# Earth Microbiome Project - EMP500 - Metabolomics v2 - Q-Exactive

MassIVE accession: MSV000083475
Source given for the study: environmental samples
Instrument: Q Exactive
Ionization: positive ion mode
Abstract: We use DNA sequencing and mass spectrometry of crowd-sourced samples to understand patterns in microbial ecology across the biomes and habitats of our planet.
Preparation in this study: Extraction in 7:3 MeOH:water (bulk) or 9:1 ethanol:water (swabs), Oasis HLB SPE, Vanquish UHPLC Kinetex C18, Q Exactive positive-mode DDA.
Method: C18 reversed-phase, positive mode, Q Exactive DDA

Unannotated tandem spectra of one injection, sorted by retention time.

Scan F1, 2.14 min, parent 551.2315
60.0845=30|86.0967=59
227.1255=354|389.1796=173
551.2307=999

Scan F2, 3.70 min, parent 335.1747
144.0682=197|171.0917=137
172.0995=999|243.1207=11
335.1770=193

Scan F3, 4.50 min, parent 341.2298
81.0700=102|93.0698=45
105.0335=133|107.0852=59
109.1013=83|119.0856=53
119.9191=55|133.1016=50
137.0594=83|153.9303=41
296.9867=54|330.2852=46
341.2294=999

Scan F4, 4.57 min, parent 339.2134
81.0701=46|95.0854=48
109.1013=47|123.1161=43
283.0594=108|283.9909=45
322.1789=52|324.1323=43
339.2160=999

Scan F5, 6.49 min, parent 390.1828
57.0341=128|60.0561=159
299.1279=999|318.2046=547
390.1838=484

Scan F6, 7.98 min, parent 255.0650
81.0336=42|109.0284=121
177.0181=132|195.0287=999
255.0651=73

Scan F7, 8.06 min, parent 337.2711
64.9778=999|200.9519=83
337.2714=534

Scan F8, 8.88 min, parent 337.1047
60.9237=29|64.9778=999
125.8930=30|200.9519=107
337.1047=318

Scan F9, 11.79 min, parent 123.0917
67.0545=8|72.9374=21
82.0652=24|90.9477=12
123.0916=999
